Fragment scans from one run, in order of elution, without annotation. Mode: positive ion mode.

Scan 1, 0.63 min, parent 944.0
m/e	relative abundance
944.0	100
603.3	42
835.2	38
943.6	36
630.7	31
172.0	27
846.0	27
187.3	26
460.5	26
383.0	21
612.5	21
736.8	16
944.3	12
271.2	4

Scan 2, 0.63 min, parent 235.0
m/e	relative abundance
198.9	100
216.9	90
234.9	77
173.4	64
72.6	62
116.5	56
91.8	55
155.0	54
180.9	51
228.1	50
194.9	47
149.3	45
76.0	45
134.9	45
168.9	45
218.9	45
92.6	44
220.0	42
157.0	39
157.0	39
208.9	39
47.5	38
80.4	38
215.0	37
208.9	36
219.0	35
132.9	34
209.9	34
206.9	33
217.9	33
61.1	32
107.8	32
126.1	32
178.9	32
199.9	32
200.9	32

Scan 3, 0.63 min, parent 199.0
m/e	relative abundance
139.0	100
175.0	69
177.0	63
157.0	57
152.9	46
176.0	38
176.1	34
141.0	34
173.0	33
135.0	32
179.0	32
195.0	32
121.0	31
64.7	31
149.3	30
156.9	29
165.9	29
128.4	28
149.3	28
174.3	28
159.0	27
183.0	27
136.7	27
157.8	26
70.2	25
194.9	25
124.7	23
163.0	23
122.0	22
159.0	22
116.9	22
85.3	21
128.0	21
90.4	20
74.9	17
158.0	17

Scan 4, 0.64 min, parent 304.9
m/e	relative abundance
263.9	100
227.9	89
237.9	35
142.8	34
46.1	32
191.0	32
238.9	32
245.9	32
225.9	30
243.9	30
225.9	30
234.6	30
220.4	29
161.3	28
255.9	28
221.9	24
269.9	24
253.6	23
168.9	23
211.9	23
282.9	23
93.1	22
255.4	22
279.9	22
145.1	21
209.9	21
208.5	21
125.0	20
264.0	20
281.9	19
179.9	19
292.9	18
264.9	18
278.0	18
229.9	17
266.9	16

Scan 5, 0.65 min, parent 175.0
m/e	relative abundance
175.0	100
157.0	60
139.0	52
134.9	28
162.0	28
141.0	25
159.0	25
117.0	23
75.3	22
134.0	21
51.1	21
111.4	21
116.0	21
48.6	19
122.9	19
165.0	19
125.0	19
135.0	19
173.0	18
154.9	17
53.5	17
121.0	17
70.8	15
88.9	15
138.6	15
148.9	15
158.0	14
101.0	13
61.3	13
121.9	13
124.9	13
121.5	12
103.0	12
159.0	12
137.0	10
162.0	3

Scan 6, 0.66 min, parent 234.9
m/e	relative abundance
198.9	100
216.9	100
235.0	67
201.0	49
168.9	43
210.0	41
152.5	39
99.0	37
139.0	36
197.0	36
201.9	36
61.3	35
132.9	35
143.0	35
80.1	34
160.9	34
167.9	34
182.9	34
185.9	33
198.3	33
210.9	33
213.1	33
186.9	33
67.1	31
199.7	29
204.9	29
157.0	28
233.0	28
65.1	27
68.4	27
208.9	27
176.0	27
217.9	27
76.5	25
151.0	25
153.0	25

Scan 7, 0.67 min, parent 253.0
m/e	relative abundance
234.9	100
198.9	65
216.9	51
180.9	27
253.0	27
218.0	21
96.1	20
208.4	19
187.5	19
61.2	18
209.9	18
186.9	18
248.7	18
157.0	18
200.9	18
110.5	17
130.9	17
183.9	17
181.9	17
138.3	16
177.9	16
226.9	16
228.9	16
116.9	15
202.9	15
224.2	15
235.9	15
208.9	15
211.0	15
52.9	15
152.9	15
181.4	15
195.9	15
149.9	14
168.9	14
119.3	14

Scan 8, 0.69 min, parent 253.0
m/e	relative abundance
235.0	100
252.9	59
216.9	50
198.9	40
208.9	34
199.9	24
236.9	23
191.9	20
106.7	18
139.0	18
194.9	18
200.9	18
164.0	17
175.0	17
236.0	16
157.0	16
56.9	15
169.6	15
196.9	15
134.0	15
161.0	14
110.4	14
214.9	14
57.9	14
170.0	14
224.1	14
85.1	13
117.6	13
160.3	13
140.9	13
191.0	13
200.2	13
180.9	13
239.9	13
79.8	12
70.7	12

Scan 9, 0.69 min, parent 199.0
m/e	relative abundance
175.0	100
177.0	84
116.9	61
157.0	58
121.0	52
141.0	45
158.0	39
154.0	32
108.0	31
102.9	30
176.0	30
187.9	30
88.5	29
98.1	27
139.0	27
133.9	27
136.9	27
159.0	27
160.0	26
92.5	24
122.9	24
194.9	24
136.9	24
155.0	23
180.0	22
179.0	22
118.6	21
139.9	21
165.0	21
160.9	20
193.0	20
123.5	19
142.8	18
195.0	18
116.0	17
46.6	16

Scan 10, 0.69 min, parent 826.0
m/e	relative abundance
693.9	100
826.0	88
263.9	49
333.9	43
738.7	41
634.8	41
192.0	39
581.9	36
582.0	36
695.9	35
822.0	35
274.9	34
469.9	34
247.9	33
433.9	33
461.2	33
412.0	31
598.7	30
559.3	29
579.0	29
449.9	28
377.9	27
449.9	27
235.2	26
357.9	26
443.0	26
479.5	26
398.0	25
694.0	25
583.9	24
712.0	24
696.0	23
825.8	23
204.0	23
419.5	23
507.6	22

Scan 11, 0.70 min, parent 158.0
m/e	relative abundance
134.0	100
125.0	85
116.0	50
134.5	32
98.0	30
143.5	28
126.0	28
135.0	27
116.9	26
134.9	25
107.0	24
107.0	24
108.0	24
116.5	24
89.0	24
153.0	23
97.0	22
108.0	22
138.0	21
139.8	21
117.0	21
153.0	21
143.0	16
144.7	13
125.5	12
117.3	10
135.9	10
116.6	9
149.3	9
134.0	4

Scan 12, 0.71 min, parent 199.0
m/e	relative abundance
177.0	100
175.0	84
121.0	50
141.0	45
157.0	45
159.0	39
157.0	34
176.0	26
123.9	25
158.0	24
116.9	23
189.0	23
123.0	22
134.9	22
161.2	22
169.0	22
189.0	21
139.0	21
140.8	20
96.9	20
105.9	19
176.0	19
173.0	18
177.0	18
168.1	18
181.1	18
182.9	18
121.0	17
136.9	17
197.0	16
54.4	16
51.2	15
157.0	15
158.0	15
186.9	15
132.0	15

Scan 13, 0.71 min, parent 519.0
m/e	relative abundance
325.9	100
433.0	98
95.0	95
425.7	87
212.9	86
340.4	84
348.5	84
161.0	79
354.9	79
484.8	79
152.0	78
404.5	78
462.8	78
348.5	76
245.9	75
284.0	75
316.8	75
285.9	71
380.8	71
463.0	70
248.9	68
377.5	68
312.5	67
452.9	63
339.5	62
446.8	62
62.4	60
151.0	60
382.8	60
395.5	60
350.9	59
397.8	59
454.9	59
368.5	57
298.9	56
314.9	56

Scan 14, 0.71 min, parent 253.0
m/e	relative abundance
234.9	100
216.9	62
198.9	59
236.0	36
253.0	32
165.9	24
236.9	23
175.0	22
85.8	22
87.4	21
182.9	20
74.2	20
217.9	19
200.9	17
230.9	16
180.9	16
198.9	16
165.2	15
212.7	15
165.9	15
209.9	15
55.4	14
172.9	14
218.2	14
183.9	14
218.9	14
116.3	13
179.9	13
212.9	13
139.0	13
199.9	13
203.9	13
208.9	13
81.4	12
113.5	12
138.0	12

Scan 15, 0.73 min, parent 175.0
m/e	relative abundance
157.0	100
175.0	92
139.0	52
123.0	32
116.0	27
158.0	27
125.0	23
60.5	22
79.8	21
93.2	21
164.0	21
116.9	20
139.0	19
117.0	19
135.0	18
141.0	18
144.3	18
143.0	18
111.0	18
134.0	18
136.9	18
158.7	18
153.7	16
140.9	16
120.9	15
160.0	15
140.0	13
135.0	13
174.7	13
104.9	12
145.2	11
101.0	10
83.6	9
136.8	9
64.1	6
118.9	6

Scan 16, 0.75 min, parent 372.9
m/e	relative abundance
354.9	100
356.9	50
331.4	37
319.9	34
337.9	34
307.9	33
336.9	33
262.5	31
243.9	30
305.4	29
338.9	28
372.9	26
145.5	25
320.9	25
151.4	25
87.4	24
95.0	23
186.9	23
228.9	23
243.1	23
335.9	23
355.0	23
212.9	23
355.9	23
187.0	22
271.9	22
281.9	22
297.9	22
333.9	22
338.9	22
180.9	21
313.9	21
325.8	21
341.0	21
347.4	21
134.9	20

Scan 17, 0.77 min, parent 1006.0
m/e	relative abundance
1006.0	100
729.3	56
451.9	39
677.7	34
914.6	34
733.9	33
85.0	32
489.9	32
164.9	30
393.9	30
735.9	29
1006.1	26
681.7	26
951.3	25
338.2	24
608.8	24
774.2	24
616.8	23
569.8	22
592.7	22
851.1	22
849.7	22
769.9	21
820.6	21
832.6	21
902.2	21
760.5	20
659.0	20
771.0	18
638.7	18
893.9	18
923.1	18
552.0	17
678.0	17
944.0	17
945.0	17

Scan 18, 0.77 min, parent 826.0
m/e	relative abundance
826.0	100
564.0	30
677.3	25
146.9	25
230.3	25
193.1	24
546.0	23
363.8	23
581.9	21
337.9	19
446.9	19
693.9	19
469.9	19
566.0	19
98.2	18
243.9	18
594.7	18
662.7	17
695.9	16
823.0	16
239.1	16
558.8	16
263.9	15
593.8	15
806.0	15
513.9	15
673.9	15
675.7	15
734.2	14
822.0	14
449.9	14
504.8	13
343.7	12
265.0	12
561.9	12
709.0	12

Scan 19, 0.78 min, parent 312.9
m/e	relative abundance
258.9	100
294.9	80
48.6	58
291.0	57
154.0	56
276.9	54
295.0	54
269.9	53
219.0	52
251.9	52
192.1	51
201.4	51
313.0	51
237.4	48
203.9	46
312.9	46
245.9	45
239.9	41
274.9	41
200.9	40
248.9	40
240.9	39
89.2	38
206.6	38
153.7	37
198.9	37
260.9	37
279.8	37
295.9	37
222.9	36
232.9	36
276.9	36
80.0	35
177.0	35
204.5	35
218.9	34

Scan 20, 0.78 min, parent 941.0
m/e	relative abundance
807.8	100
771.1	74
498.5	71
657.4	71
207.0	64
394.1	64
424.5	62
452.0	61
395.5	58
546.9	55
790.0	55
865.6	55
902.0	52
903.1	52
678.0	48
348.5	47
391.9	47
868.4	45
293.9	44
747.1	42
694.7	38
686.5	36
882.0	35
927.8	30
536.6	24
346.3	21
351.3	18
494.9	12

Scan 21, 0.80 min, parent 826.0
m/e	relative abundance
826.0	100
337.9	55
581.9	50
571.7	27
428.4	25
557.7	25
243.9	24
470.0	24
355.9	24
621.4	23
621.1	23
693.9	22
245.9	21
335.9	19
359.9	19
467.9	19
650.7	19
266.8	19
631.8	19
769.6	18
270.9	18
616.7	17
378.0	16
449.9	16
451.9	16
826.2	16
292.9	16
494.1	16
706.7	16
791.9	16
360.9	15
691.0	15
470.9	15
584.9	15
695.0	15
791.0	15

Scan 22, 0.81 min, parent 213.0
m/e	relative abundance
125.0	100
116.0	54
98.0	49
134.0	47
134.9	39
135.0	30
143.0	30
171.0	29
155.0	28
107.0	28
107.5	27
110.1	27
89.5	27
158.0	26
168.9	25
198.2	23
120.9	23
144.0	23
155.0	23
175.0	23
153.0	22
121.2	21
142.0	21
129.4	21
118.0	19
146.0	19
136.9	18
194.9	18
167.9	17
98.5	17
89.0	17
141.0	16
212.9	16
156.9	16
118.9	14
99.5	13

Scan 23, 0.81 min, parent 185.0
m/e	relative abundance
134.0	100
116.0	51
125.0	44
107.0	33
134.9	26
139.0	26
143.0	26
164.0	23
91.0	22
173.0	22
54.8	21
135.0	21
88.9	19
98.0	19
134.1	19
45.3	18
116.9	17
106.7	17
121.0	17
175.0	17
74.1	16
77.1	15
122.9	15
153.0	15
185.0	15
123.0	14
172.8	14
115.0	13
122.0	13
117.0	13
157.0	13
124.9	12
134.5	12
174.0	12
120.9	12
121.2	12

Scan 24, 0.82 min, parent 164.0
m/e	relative abundance
134.0	100
116.9	56
107.0	54
153.0	48
86.4	35
164.0	33
144.0	33
146.4	33
108.0	31
89.0	31
133.1	30
143.5	30
116.0	29
125.0	29
143.0	28
134.5	27
139.0	27
139.0	26
117.1	26
134.0	25
123.5	25
134.9	25
110.4	24
55.2	24
135.1	21
113.0	20
145.4	19
107.2	17
122.9	17
126.0	14
132.6	14
89.6	13
76.3	10
108.7	10
134.2	7
101.7	7

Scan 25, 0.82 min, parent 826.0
m/e	relative abundance
826.0	100
112.4	32
695.0	32
601.8	27
546.8	26
697.7	26
337.9	25
165.0	25
711.8	25
468.0	24
245.9	23
357.9	23
172.0	23
176.0	23
638.0	22
264.5	21
263.9	21
337.9	21
612.8	21
299.9	20
581.9	20
783.5	20
457.2	19
582.9	19
690.0	19
825.7	19
550.8	18
266.9	17
467.9	17
583.0	17
659.1	17
654.7	17
690.7	17
826.2	17
127.9	15
584.9	15

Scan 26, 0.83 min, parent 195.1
m/e	relative abundance
157.0	100
139.0	63
157.0	59
173.0	49
134.0	42
118.9	40
136.9	40
193.0	36
175.0	34
171.0	32
137.0	31
153.0	31
169.0	31
178.9	31
134.9	31
117.0	29
63.3	23
116.9	21
189.0	21
130.8	19
135.3	13
157.4	13
136.4	7
108.2	4

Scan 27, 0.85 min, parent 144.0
m/e	relative abundance
134.0	100
89.0	64
107.0	60
120.9	55
116.0	54
108.0	53
121.7	52
125.0	49
89.5	48
125.0	48
104.9	46
138.9	33
116.9	32
134.9	31
134.5	19
125.2	5

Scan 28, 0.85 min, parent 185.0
m/e	relative abundance
134.0	100
116.0	54
143.0	49
98.0	46
125.0	38
107.0	37
134.5	35
183.0	32
117.9	31
116.9	30
157.0	30
125.1	29
126.0	28
137.0	27
117.0	26
100.9	26
80.6	25
135.0	25
139.0	25
165.0	25
106.1	24
171.0	24
116.0	23
152.9	23
124.7	23
168.9	23
135.9	21
125.0	21
144.0	20
156.0	18
121.9	18
159.0	18
121.0	17
175.0	17
97.1	16
86.1	14

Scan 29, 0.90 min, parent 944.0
m/e	relative abundance
944.0	100
944.0	31
944.1	23
377.5	22
386.5	22
658.0	21
941.5	21
458.9	20
667.2	19
387.0	19
728.1	19
902.1	18
321.5	18
902.1	17
216.3	15
678.0	15
790.0	15
499.5	14
451.5	14
490.9	14
546.0	13
850.2	13
794.7	12
903.0	11
425.0	11
621.2	11
449.9	10
902.0	10
711.3	9
850.1	9
780.7	8
696.7	7
603.7	7
849.8	4
581.3	2

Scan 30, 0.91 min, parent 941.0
m/e	relative abundance
406.5	100
420.8	69
498.6	67
66.0	62
902.0	62
405.5	56
659.1	56
506.8	54
845.9	54
306.8	51
931.8	51
494.5	49
566.0	49
354.8	48
197.0	47
454.9	47
480.5	47
480.5	46
507.5	44
398.8	43
546.0	43
756.7	43
311.5	40
339.9	40
606.7	40
510.2	38
525.8	36
421.3	35
658.0	35
321.9	33
768.0	30
719.7	29
922.0	27
764.5	25
839.8	25
890.0	25

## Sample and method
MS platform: maXis
Sample: run type: blank
Title: ICBG Stuffs Upload
